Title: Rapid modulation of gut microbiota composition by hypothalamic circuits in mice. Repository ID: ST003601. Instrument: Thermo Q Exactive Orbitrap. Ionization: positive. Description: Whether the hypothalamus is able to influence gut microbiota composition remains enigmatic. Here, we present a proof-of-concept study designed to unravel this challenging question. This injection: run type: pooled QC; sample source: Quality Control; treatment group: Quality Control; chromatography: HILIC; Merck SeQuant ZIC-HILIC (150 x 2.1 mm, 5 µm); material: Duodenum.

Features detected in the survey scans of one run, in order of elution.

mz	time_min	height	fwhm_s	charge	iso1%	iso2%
60.0810	27.79	2.6e5	276	-	-	-
180.9897	27.79	1.1e5	254	-	-	-
141.9581	27.79	9.2e4	276	-	-	-
400.3204	27.79	4.5e4	128	-	-	-
138.9953	27.85	1.1e5	244	-	-	-
183.9888	27.85	8.3e4	257	-	-	-
84.0442	27.85	5.9e4	16	-	-	-
96.0573	27.95	4.7e4	13	-	-	-
83.0798	28.01	1.5e5	19	-	-	-
116.0706	28.06	1.1e6	16	-	-	-
83.0577	28.06	8.0e5	39	-	-	-
84.0574	28.06	7.6e5	74	-	-	-
108.0681	28.06	6.4e5	16	-	-	-
60.0447	28.06	5.9e5	58	-	-	-
101.0709	28.06	1.6e5	16	-	-	-
98.0712	28.06	8.5e4	13	-	-	-
114.0619	28.06	5.8e4	64	-	-	-
95.0562	28.06	4.8e4	363	-	-	-
96.0637	28.11	4.9e5	64	-	-	-
72.0808	28.11	4.6e5	16	-	-	-
67.0418	28.11	4.5e5	276	-	-	-
82.0527	28.11	9.1e4	122	-	-	-
81.0252	28.11	5.9e4	193	-	-	-
318.8862	28.11	4.0e4	77	-	-	-
81.0491	28.22	5.2e4	32	-	-	-
335.8762	28.22	4.4e4	96	-	-	-
137.0457	28.28	7.3e5	77	-	-	-
182.9851	28.33	1.7e6	324	-	-	-
102.0913	28.33	1.4e6	42	-	-	-
84.0574	28.33	9.1e5	42	-	-	-
130.1590	28.33	7.7e5	22	-	-	-
60.0447	28.33	6.8e5	22	-	-	-
108.0681	28.33	6.7e5	32	-	-	-
123.0552	28.33	5.8e5	55	-	-	-
136.0617	28.33	5.4e5	74	-	-	-
213.9827	28.33	4.8e5	183	1	6	30
199.9752	28.33	3.8e5	254	-	-	-
61.0399	28.33	3.7e5	26	-	-	-
66.0340	28.33	2.3e5	61	-	-	-
241.0016	28.33	2.1e5	254	-	-	-
108.0574	28.33	8.3e4	48	-	-	-
96.0574	28.33	8.3e4	64	-	-	-
211.9518	28.33	6.0e4	176	-	-	-
95.0635	28.33	5.5e4	116	-	-	-
130.0499	28.38	9.0e4	64	-	-	-
191.9620	28.38	4.1e4	186	-	-	-
377.3239	28.49	6.0e4	318	-	-	-
308.8574	28.49	4.4e4	93	-	-	-
167.0815	28.49	4.4e4	141	-	-	-
105.0423	28.54	1.6e6	10	-	-	-
60.0810	28.54	2.8e5	93	-	-	-
83.0505	28.54	7.6e4	16	-	-	-
189.8882	28.65	5.0e4	208	-	-	-
105.0423	28.70	1.3e6	22	-	-	-
74.0964	28.70	9.7e5	13	-	-	-
82.0481	28.70	7.7e5	22	-	-	-
88.0756	28.70	4.8e5	115	-	-	-
230.9147	28.70	2.1e5	199	-	-	-
232.9114	28.70	1.3e5	192	-	-	-
247.8467	28.70	4.6e4	189	-	-	-
131.5335	28.70	4.0e4	64	-	-	-
72.0808	28.81	5.8e5	42	-	-	-
174.9532	28.81	1.1e5	189	-	-	-
758.5684	28.81	7.9e4	35	1	50	-
90.0549	28.86	1.0e6	13	-	-	-
108.0681	28.86	6.3e5	19	-	-	-
786.5989	28.86	4.9e4	73	1	60	-
60.0447	28.92	8.7e5	32	1	3	-
123.0552	28.92	4.8e5	16	-	-	-
61.0399	28.92	3.9e5	45	-	-	-
84.0442	28.92	9.4e4	16	-	-	-
74.0965	28.97	9.8e5	48	-	-	-
118.0864	28.97	9.8e5	25	-	-	-
83.0809	28.97	3.2e5	32	-	-	-
113.0344	28.97	4.0e4	99	-	-	-
81.0257	29.02	4.6e4	38	-	-	-
105.0423	29.07	1.6e6	61	-	-	-
132.1019	29.07	1.6e6	25	-	-	-
102.0913	29.07	1.6e6	54	-	-	-
116.0706	29.07	1.2e6	109	-	-	-
83.0630	29.07	8.1e5	38	-	-	-
82.0481	29.07	7.3e5	35	-	-	-
108.0681	29.07	6.4e5	19	-	-	-
123.0552	29.07	4.9e5	22	-	-	-
94.0525	29.07	4.7e5	38	-	-	-
172.9562	29.07	3.8e5	196	-	-	-
83.0402	29.07	3.6e5	35	-	-	-
83.0801	29.07	2.8e5	61	-	-	-
111.0202	29.07	6.3e4	93	-	-	-
280.2631	29.07	4.6e4	77	-	-	-
122.0600	29.07	4.1e4	189	-	-	-
83.0580	29.13	1.0e6	57	-	-	-
72.0808	29.13	7.0e5	29	-	-	-
130.0499	29.13	1.2e5	67	-	-	-
96.0574	29.23	5.6e4	64	-	-	-
205.8623	29.23	4.6e4	54	-	-	-
83.0630	29.29	7.1e5	35	-	-	-
110.0200	29.29	3.8e5	141	-	-	-
83.0665	29.29	1.1e5	29	-	-	-
369.3510	29.34	5.4e4	83	-	-	-
132.1019	29.39	1.4e6	26	-	-	-
90.0549	29.39	1.1e6	42	-	-	-
84.0574	29.39	9.3e5	58	-	-	-
82.0481	29.39	7.3e5	22	-	-	-
137.0457	29.39	5.9e5	22	-	-	-
66.0340	29.39	2.0e5	32	-	-	-
85.0841	29.39	1.7e5	93	-	-	-
144.0655	29.39	5.8e4	109	-	-	-
256.2632	29.39	4.6e4	57	-	-	-
67.0418	29.45	3.4e5	26	-	-	-
83.0510	29.50	1.0e5	42	-	-	-
98.0712	29.50	8.4e4	13	-	-	-
83.0718	29.50	6.0e4	45	-	-	-
132.1019	29.66	1.5e6	32	-	-	-
74.0964	29.66	8.8e5	64	-	-	-
76.0393	29.66	3.3e5	32	-	-	-
60.0447	29.71	4.4e5	26	-	-	-
108.0682	29.82	6.0e5	23	-	-	-
137.0458	29.87	4.9e5	39	-	-	-
81.0424	29.87	1.1e5	39	-	-	-
116.0706	30.04	1.1e6	13	-	-	-
79.9898	30.09	3.3e5	39	-	-	-
82.0526	30.09	7.3e4	22	-	-	-
108.0574	30.14	4.4e4	22	-	-	-
108.0681	30.20	5.9e5	13	-	-	-
76.0393	30.20	3.0e5	16	-	-	-
83.0803	30.30	1.7e5	61	-	-	-
88.0756	30.36	4.7e5	26	-	-	-
76.0393	30.36	3.0e5	126	-	-	-
83.0404	30.36	1.6e5	32	-	-	-
132.1018	30.47	1.4e6	32	-	-	-
90.0549	30.47	1.1e6	58	-	-	-
130.1590	30.47	7.8e5	32	-	-	-
108.0681	30.47	6.1e5	13	-	-	-
137.0458	30.47	5.2e5	35	-	-	-
83.0629	30.47	4.2e5	19	-	-	-
96.0637	30.47	4.1e5	90	-	-	-
82.0526	30.47	7.1e4	16	-	-	-
95.0635	30.52	5.8e4	48	-	-	-
84.0443	30.63	8.5e4	74	-	-	-
88.0756	30.68	4.9e5	23	-	-	-
66.0340	30.68	1.8e5	26	-	-	-
108.0574	30.68	5.4e4	29	-	-	-
116.0706	30.84	1.3e6	19	-	-	-
90.0549	30.84	1.2e6	29	-	-	-
94.0525	30.84	4.4e5	55	-	-	-
79.9898	30.84	3.6e5	23	-	-	-
83.0399	30.84	1.7e5	13	-	-	-
98.0712	30.84	9.5e4	32	-	-	-
82.0526	30.84	8.6e4	45	-	-	-
108.0574	30.84	4.9e4	23	-	-	-
132.1019	30.89	1.5e6	26	-	-	-
83.0806	31.00	1.5e5	36	-	-	-
84.0622	31.00	4.7e4	36	-	-	-
116.0705	31.16	1.4e6	39	-	-	-
84.0807	31.16	1.2e6	39	-	-	-
88.0393	31.16	9.6e5	215	-	-	-
105.0424	31.16	8.5e5	23	-	-	-
72.0808	31.16	6.5e5	55	-	-	-
88.0756	31.16	5.1e5	19	-	-	-
137.0457	31.16	4.9e5	39	-	-	-
84.0574	31.16	4.8e5	39	-	-	-
79.9898	31.16	3.3e5	19	-	-	-
67.0418	31.16	2.9e5	45	-	-	-
60.0810	31.16	2.2e5	19	-	-	-
61.0399	31.16	1.7e5	45	-	-	-
124.0756	31.16	8.1e4	171	-	-	-
96.0573	31.16	5.3e4	32	-	-	-
95.0634	31.16	4.8e4	61	-	-	-
66.0340	31.22	1.6e5	58	-	-	-
79.0291	31.33	4.6e5	29	-	-	-
79.9897	31.33	3.5e5	13	-	-	-
60.0810	31.33	2.1e5	13	-	-	-
83.0810	31.44	1.6e5	26	-	-	-
60.0810	31.54	2.0e5	74	-	-	-
83.0402	31.54	1.9e5	68	-	-	-
81.0253	31.54	5.3e4	65	-	-	-
83.0801	31.65	1.5e5	19	-	-	-
84.0807	31.81	9.8e5	16	-	-	-
137.0457	31.86	4.4e5	23	-	-	-
83.0576	31.86	3.8e5	19	-	-	-
61.0399	31.86	1.6e5	65	-	-	-
83.0569	31.86	1.0e5	19	-	-	-
82.0526	31.86	6.9e4	16	-	-	-
74.0964	31.92	8.1e5	23	-	-	-
72.0808	31.92	6.0e5	19	-	-	-
84.0573	31.92	5.4e5	16	-	-	-
96.0637	31.92	4.4e5	52	-	-	-
94.0525	31.92	4.4e5	48	-	-	-
79.9898	31.92	4.0e5	71	-	-	-
83.0803	31.92	1.6e5	32	-	-	-
137.0821	31.97	8.9e4	13	-	-	-
136.0868	31.97	8.6e4	16	-	-	-
122.0712	31.97	7.8e4	13	-	-	-
60.0448	32.03	2.7e5	36	-	-	-
83.0406	32.13	1.3e5	13	-	-	-
108.0574	32.19	4.9e4	32	-	-	-
84.0807	32.24	1.1e6	52	-	-	-
74.0964	32.24	8.4e5	26	-	-	-
82.0481	32.24	7.0e5	39	-	-	-
